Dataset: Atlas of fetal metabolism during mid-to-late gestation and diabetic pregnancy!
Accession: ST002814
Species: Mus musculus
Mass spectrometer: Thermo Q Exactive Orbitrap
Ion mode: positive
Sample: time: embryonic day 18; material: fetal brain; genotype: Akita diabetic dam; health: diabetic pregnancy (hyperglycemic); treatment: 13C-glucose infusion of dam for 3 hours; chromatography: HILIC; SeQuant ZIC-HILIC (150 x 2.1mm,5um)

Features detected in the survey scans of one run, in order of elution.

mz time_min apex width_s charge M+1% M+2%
174.022 2.43 1.5e5 45 - - -
212.083 2.43 5.6e4 26 - - -
72.044 2.43 5.0e4 16 - - -
243.097 2.48 5.6e4 35 - - -
212.105 2.48 5.1e4 45 - - -
283.334 2.48 4.9e4 41 - - -
207.124 2.48 3.6e4 135 - - -
123.020 2.53 1.2e5 13 - - -
150.058 2.53 7.8e4 32 - - -
159.113 2.53 7.6e4 49 - - -
127.050 2.53 7.3e4 35 - - -
123.049 2.53 4.7e4 16 - - -
609.344 2.53 4.2e4 13 - - -
223.117 2.53 4.0e4 41 - - -
199.107 2.53 2.7e4 36 - - -
201.127 2.53 2.6e4 29 - - -
205.126 2.53 2.4e4 36 - - -
282.223 2.59 1.4e5 19 - - -
404.326 2.59 1.3e5 19 1 23 -
246.169 2.59 1.2e5 48 - - -
154.050 2.59 6.3e4 29 - - -
124.052 2.59 6.0e4 26 - - -
476.166 2.59 3.1e4 29 - - -
124.097 2.59 2.6e4 39 - - -
136.039 2.59 2.3e4 22 - - -
146.980 2.64 1.3e5 42 - - -
123.070 2.64 8.8e4 19 - - -
102.055 2.64 5.8e4 39 - - -
304.299 2.64 4.2e4 39 - - -
161.092 2.64 3.9e4 49 - - -
170.092 2.64 3.7e4 36 - - -
151.112 2.64 2.5e4 100 - - -
224.128 2.64 1.7e4 65 - - -
309.326 2.70 1.8e5 52 - - -
160.097 2.70 1.1e5 51 - - -
380.086 2.70 7.7e4 49 - - -
123.091 2.70 7.3e4 22 - - -
206.084 2.70 4.1e4 45 - - -
239.106 2.70 1.5e4 23 - - -
160.042 2.70 1.5e4 55 - - -
250.093 2.75 2.1e5 29 1 11 -
176.037 2.75 1.4e5 42 1 12 -
212.177 2.75 9.3e4 39 - - -
123.018 2.75 6.1e4 26 - - -
142.086 2.75 4.5e4 138 - - -
146.073 2.75 4.2e4 30 - - -
233.149 2.75 3.9e4 45 - - -
256.058 2.75 3.0e4 65 - - -
133.079 2.75 1.7e4 129 - - -
201.112 2.75 1.6e4 62 - - -
269.149 2.75 1.5e4 26 - - -
171.172 2.75 1.3e4 33 - - -
123.040 2.80 8.8e4 29 - - -
150.038 2.80 5.9e4 42 - - -
147.076 2.80 4.8e4 33 - - -
209.069 2.80 4.8e4 68 - - -
123.073 2.80 4.2e4 22 - - -
262.024 2.80 4.2e4 42 - - -
128.953 2.80 2.0e4 62 - - -
147.025 2.80 1.9e4 19 - - -
130.050 2.80 1.9e4 65 - - -
148.090 2.80 1.6e4 16 - - -
135.067 2.80 1.5e4 100 - - -
281.149 2.80 1.4e4 19 - - -
148.133 2.85 7.6e4 36 - - -
115.050 2.85 5.4e4 26 - - -
310.329 2.85 3.7e4 46 - - -
159.014 2.85 2.0e4 23 - - -
100.022 2.85 1.9e4 29 - - -
257.168 2.85 1.3e4 97 - - -
252.048 2.85 1.2e4 42 - - -
271.074 2.91 3.7e4 36 - - -
146.045 2.91 2.9e4 46 - - -
280.128 2.91 1.7e4 33 - - -
279.133 2.91 1.2e4 49 - - -
212.061 2.96 1.1e5 59 - - -
189.123 2.96 7.7e4 59 - - -
305.085 2.96 3.2e4 36 - - -
109.032 2.96 2.8e4 23 - - -
221.095 2.96 1.4e4 23 - - -
286.103 3.02 9.8e4 39 - - -
213.094 3.02 5.1e4 71 - - -
204.032 3.02 3.5e4 39 - - -
240.102 3.02 3.0e4 39 - - -
297.144 3.02 2.7e4 52 - - -
316.161 3.02 2.5e4 106 - - -
462.150 3.02 1.6e4 30 - - -
430.221 3.02 1.2e4 20 - - -
150.055 3.02 1.2e4 23 - - -
308.085 3.02 1.1e4 17 - - -
212.011 3.07 8.9e4 49 - - -
168.065 3.07 5.4e4 33 - - -
168.102 3.07 3.7e4 42 - - -
154.061 3.07 3.2e4 39 - - -
113.071 3.07 2.8e4 33 - - -
274.176 3.07 2.3e4 71 - - -
269.160 3.07 2.1e4 36 - - -
122.027 3.07 1.8e4 36 - - -
229.082 3.07 1.7e4 36 - - -
147.101 3.07 1.6e4 65 - - -
180.087 3.07 1.6e4 62 - - -
208.064 3.07 1.2e4 33 - - -
241.000 3.07 1.2e4 32 - - -
117.055 3.07 1.1e4 23 - - -
173.117 3.07 1.1e4 29 - - -
281.295 3.13 1.3e5 49 - - -
164.037 3.13 1.1e5 42 - - -
219.018 3.13 3.9e4 46 - - -
145.980 3.13 3.5e4 45 - - -
170.081 3.13 1.7e4 68 - - -
386.166 3.13 1.7e4 39 - - -
212.078 3.13 1.6e4 39 - - -
166.044 3.13 1.5e4 29 - - -
235.164 3.13 1.4e4 30 - - -
221.015 3.13 1.4e4 36 - - -
194.048 3.13 1.3e4 30 - - -
276.084 3.13 1.1e4 29 - - -
129.066 3.13 1.1e4 55 - - -
151.061 3.19 1.7e5 39 1 8 -
219.134 3.19 1.0e5 49 - - -
254.102 3.19 5.6e4 49 - - -
377.145 3.19 3.1e4 46 - - -
169.061 3.19 3.0e4 46 - - -
309.144 3.19 1.1e4 23 - - -
206.081 3.24 1.9e5 36 1 10 -
212.127 3.24 1.0e5 16 - - -
312.130 3.24 9.3e4 46 1 12 -
212.057 3.24 3.4e4 29 - - -
223.107 3.24 3.3e4 39 - - -
212.074 3.24 2.2e4 45 - - -
396.915 3.24 1.6e4 52 - - -
282.221 3.24 1.3e4 39 - - -
277.094 3.24 1.2e4 46 - - -
136.076 3.24 1.2e4 48 - - -
165.086 3.29 5.2e4 45 - - -
260.160 3.29 4.5e4 49 - - -
171.100 3.29 1.6e4 90 - - -
290.268 3.29 1.5e4 55 - - -
231.116 3.29 1.3e4 39 - - -
225.090 3.29 1.2e4 26 - - -
241.093 3.29 1.1e4 23 - - -
220.084 3.35 1.2e5 19 - - -
212.014 3.35 1.1e5 48 - - -
220.156 3.35 9.9e4 22 - - -
178.053 3.35 8.5e4 52 - - -
113.035 3.35 7.3e4 29 - - -
150.112 3.35 3.1e4 52 - - -
220.076 3.35 2.9e4 35 - - -
156.998 3.35 2.5e4 26 - - -
191.102 3.35 1.6e4 29 - - -
104.059 3.35 1.4e4 49 - - -
280.162 3.35 1.3e4 61 - - -
163.053 3.35 1.2e4 29 - - -
242.000 3.35 1.2e4 19 - - -
284.196 3.35 1.2e4 55 - - -
353.206 3.35 8.3e3 22 - - -
220.031 3.40 1.3e5 52 1 10 -
212.131 3.40 8.5e4 39 - - -
220.128 3.40 7.4e4 48 - - -
261.120 3.40 4.5e4 157 - - -
224.091 3.40 4.0e4 45 - - -
220.103 3.40 3.9e4 48 - - -
324.184 3.40 3.4e4 45 - - -
346.073 3.40 2.3e4 38 - - -
133.986 3.40 2.0e4 26 - - -
269.100 3.40 1.8e4 39 - - -
200.128 3.40 1.6e4 52 - - -
169.133 3.40 1.5e4 123 - - -
232.117 3.40 1.3e4 39 - - -
325.143 3.40 1.2e4 87 - - -
316.150 3.40 1.2e4 45 - - -
255.105 3.40 1.2e4 29 - - -
247.118 3.40 1.1e4 26 - - -
157.122 3.40 1.1e4 26 - - -
220.153 3.45 1.3e5 29 - - -
220.106 3.45 1.0e5 48 - - -
453.187 3.45 7.6e4 39 1 19 -
257.112 3.45 3.7e4 45 - - -
90.055 3.45 3.0e4 26 - - -
212.053 3.45 2.7e4 81 - - -
220.097 3.45 2.4e4 32 - - -
416.027 3.45 1.7e4 84 - - -
262.193 3.45 1.6e4 35 - - -
184.058 3.45 1.3e4 29 - - -
400.887 3.45 1.3e4 36 - - -
270.181 3.45 1.1e4 26 - - -
117.070 3.45 1.0e4 26 - - -
191.048 3.45 9.5e3 16 - - -
220.081 3.51 1.5e5 19 - - -
461.210 3.51 9.4e4 32 1 23 -
220.150 3.51 8.7e4 13 - - -
324.091 3.51 6.9e4 45 - - -
251.077 3.51 4.3e4 29 - - -
479.191 3.51 4.1e4 48 - - -
220.162 3.51 2.9e4 42 - - -
265.175 3.51 2.5e4 42 - - -
220.135 3.51 2.5e4 42 - - -
203.111 3.51 2.4e4 51 - - -
227.102 3.51 1.7e4 87 - - -
225.123 3.51 1.4e4 87 - - -
480.230 3.51 1.3e4 13 - - -
180.044 3.51 1.1e4 48 - - -
99.056 3.51 1.1e4 32 - - -
469.195 3.51 1.0e4 23 - - -
258.073 3.56 1.2e5 42 1 9 -
220.109 3.56 9.0e4 45 - - -
246.114 3.56 8.0e4 45 - - -
228.268 3.56 4.7e4 52 - - -
220.073 3.56 3.7e4 32 - - -
242.112 3.56 3.7e4 42 - - -
264.081 3.56 2.7e4 35 - - -
98.023 3.56 2.5e4 45 - - -
434.038 3.56 2.1e4 94 - - -
391.960 3.56 1.9e4 59 - - -
270.109 3.56 1.7e4 48 - - -
135.026 3.56 1.4e4 26 - - -
280.090 3.56 1.3e4 26 - - -
372.077 3.56 1.2e4 22 - - -
228.232 3.61 1.6e5 48 1 17 -
256.165 3.61 1.1e5 165 - - -
221.115 3.61 5.2e4 48 - - -
276.180 3.61 4.9e4 78 - - -
342.201 3.61 4.4e4 106 - - -
390.223 3.61 3.2e4 52 - - -
217.082 3.61 2.2e4 48 - - -
88.022 3.61 2.0e4 35 - - -
245.118 3.61 2.0e4 45 - - -
365.206 3.61 1.7e4 94 - - -
166.049 3.61 1.4e4 54 - - -
311.126 3.61 1.3e4 32 - - -
233.113 3.61 1.2e4 22 - - -
264.159 3.61 1.1e4 32 - - -
90.055 3.67 7.1e4 35 - - -
182.056 3.67 6.1e4 39 - - -
220.132 3.67 4.1e4 55 - - -
175.108 3.67 2.1e4 74 - - -
220.070 3.67 1.8e4 35 - - -
302.305 3.67 1.7e4 48 - - -
255.144 3.67 1.6e4 48 - - -
277.199 3.67 1.6e4 68 - - -
427.154 3.67 1.5e4 42 - - -
197.128 3.67 1.5e4 48 - - -
135.076 3.67 1.4e4 19 - - -
243.137 3.67 1.3e4 16 - - -
173.092 3.67 1.3e4 42 - - -
235.169 3.67 1.2e4 51 - - -
137.132 3.67 9.8e3 35 - - -
202.107 3.72 2.3e5 54 - - -
245.149 3.72 1.7e5 29 1 13 -
184.097 3.72 9.6e4 54 1 13 -
114.055 3.72 6.5e4 26 - - -
137.059 3.72 3.8e4 35 - - -
355.172 3.72 2.7e4 19 - - -
139.042 3.72 2.2e4 26 - - -
234.982 3.72 2.1e4 54 - - -
126.066 3.72 1.6e4 58 - - -
300.289 3.72 1.4e4 45 - - -
192.086 3.77 2.1e5 38 1 12 -
220.205 3.77 1.4e5 38 - - -
219.142 3.77 1.3e5 45 - - -
171.076 3.77 8.1e4 42 - - -
215.139 3.77 7.8e4 51 - - -
220.034 3.77 7.6e4 26 - - -
182.048 3.77 4.5e4 39 - - -
248.169 3.77 4.0e4 257 - - -
220.145 3.77 3.9e4 38 - - -
271.092 3.77 3.8e4 35 - - -
214.068 3.77 3.3e4 38 - - -
114.062 3.77 3.1e4 16 - - -
128.071 3.77 3.1e4 113 - - -
186.076 3.77 3.0e4 42 - - -
258.170 3.77 2.5e4 23 - - -
136.104 3.77 2.2e4 26 - - -
176.070 3.77 1.4e4 16 - - -
212.177 3.83 1.2e5 23 - - -
146.081 3.83 1.2e5 45 - - -
333.176 3.83 1.1e5 19 1 15 -
114.098 3.83 8.1e4 38 - - -
185.059 3.83 5.7e4 32 - - -
200.092 3.83 5.5e4 42 - - -
146.117 3.83 5.2e4 35 - - -
206.048 3.83 5.1e4 97 - - -
115.087 3.83 4.9e4 22 - - -
401.101 3.83 4.2e4 35 - - -
195.096 3.83 4.1e4 32 - - -
211.996 3.83 4.0e4 35 - - -
371.167 3.83 1.8e4 13 - - -
236.112 3.83 1.8e4 71 - - -
274.273 3.83 1.2e4 52 - - -
325.153 3.88 9.3e4 26 - - -
115.063 3.88 6.7e4 29 - - -
190.014 3.88 6.4e4 35 - - -
126.022 3.88 4.0e4 35 - - -
227.125 3.88 4.0e4 26 - - -
103.054 3.88 3.9e4 13 - - -
136.048 3.88 3.1e4 32 - - -
423.083 3.88 3.0e4 38 - - -
134.072 3.88 2.4e4 42 - - -
213.052 3.88 2.3e4 26 - - -
151.086 3.88 1.4e4 58 - - -
276.195 3.94 8.0e4 242 - - -
220.201 3.94 6.8e4 51 - - -
245.095 3.94 5.7e4 51 1 25 -
174.076 3.94 3.5e4 51 - - -
149.081 3.94 3.2e4 29 - - -
114.078 3.94 2.9e4 26 - - -
220.152 3.94 2.6e4 29 - - -
189.113 3.94 2.5e4 185 - - -
334.158 3.94 2.4e4 35 - - -
414.126 3.94 2.1e4 38 - - -
346.160 3.94 1.8e4 45 - - -
262.143 3.94 1.6e4 78 - - -
156.065 3.94 1.4e4 26 - - -
231.170 3.94 1.2e4 22 - - -
385.196 3.99 2.2e5 22 1 20 -
229.154 3.99 2.2e5 45 1 14 -
212.011 3.99 1.8e5 29 - - -
166.092 3.99 1.7e5 23 1 15 74
200.237 3.99 1.4e5 35 1 14 -
166.095 3.99 1.3e5 23 1 19 97
181.052 3.99 8.3e4 32 - - -
333.110 3.99 7.8e4 22 - - -
131.049 3.99 7.8e4 13 - - -
114.033 3.99 7.4e4 35 - - -
328.138 3.99 7.1e4 38 1 31 -
355.092 3.99 6.6e4 26 - - -
152.057 3.99 5.8e4 35 - - -
148.133 3.99 5.7e4 19 - - -
170.092 3.99 4.7e4 26 - - -
212.108 3.99 4.0e4 67 - - -
410.174 3.99 3.9e4 19 - - -
326.145 3.99 3.3e4 35 - - -
246.144 3.99 3.3e4 45 - - -
77.038 3.99 3.2e4 26 - - -
357.165 3.99 3.1e4 22 - - -
120.077 3.99 2.8e4 16 - - -
447.357 3.99 2.8e4 26 - - -
100.112 3.99 2.1e4 116 - - -
394.188 3.99 2.0e4 86 - - -
415.210 3.99 1.9e4 103 - - -
297.144 3.99 1.9e4 22 - - -
332.185 3.99 1.9e4 113 - - -
114.073 3.99 1.8e4 19 - - -
252.089 3.99 1.8e4 35 - - -
215.102 3.99 1.7e4 90 - - -
226.107 3.99 1.5e4 61 - - -
136.019 3.99 1.3e4 22 - - -
166.108 4.04 2.3e5 23 1 9 -
188.068 4.04 1.9e5 29 1 11 -
404.217 4.04 1.8e5 29 1 26 10
167.083 4.04 1.6e5 26 - - -
166.062 4.04 1.5e5 29 - - -
149.060 4.04 1.2e5 26 - - -
212.084 4.04 1.2e5 116 - - -
114.055 4.04 1.2e5 35 - - -
166.115 4.04 1.1e5 23 - - -
103.055 4.04 1.1e5 22 - - -
144.065 4.04 7.3e4 138 - - -
166.055 4.04 7.3e4 26 - - -
210.050 4.04 7.1e4 35 - - -
190.086 4.04 6.7e4 23 - - -
167.076 4.04 6.3e4 35 - - -
138.055 4.04 5.6e4 38 - - -
300.174 4.04 5.5e4 29 - - -
253.093 4.04 5.3e4 35 - - -
336.191 4.04 5.3e4 29 - - -
472.180 4.04 4.6e4 19 - - -
207.113 4.04 4.5e4 23 - - -
244.063 4.04 4.0e4 29 - - -
107.049 4.04 3.4e4 29 - - -
383.180 4.04 3.4e4 26 - - -
152.037 4.04 3.2e4 32 - - -
548.295 4.04 3.2e4 19 - - -
352.123 4.04 3.0e4 42 - - -
346.131 4.04 2.9e4 16 - - -
158.064 4.04 2.8e4 35 - - -
208.118 4.04 2.6e4 32 - - -
288.155 4.04 2.5e4 35 - - -
248.064 4.04 2.4e4 16 - - -
498.189 4.04 2.3e4 13 - - -
320.096 4.04 2.1e4 38 - - -
437.168 4.04 2.1e4 19 - - -
180.032 4.04 2.1e4 22 - - -
652.374 4.04 1.8e4 22 - - -
624.210 4.04 1.7e4 26 - - -
208.064 4.04 1.5e4 19 - - -
166.093 4.09 2.4e5 26 1 11 54
294.154 4.09 1.3e5 35 1 19 -
212.086 4.09 7.4e4 123 - - -
166.100 4.09 7.3e4 19 - - -
118.065 4.09 6.9e4 26 - - -
212.081 4.09 4.5e4 32 - - -
114.099 4.09 3.7e4 35 - - -
120.047 4.09 3.6e4 22 - - -
188.038 4.09 3.4e4 42 - - -
212.075 4.09 3.3e4 57 - - -
114.080 4.09 3.1e4 35 - - -
212.116 4.09 2.9e4 26 - - -
269.149 4.09 2.8e4 22 - - -
91.054 4.09 2.8e4 29 - - -
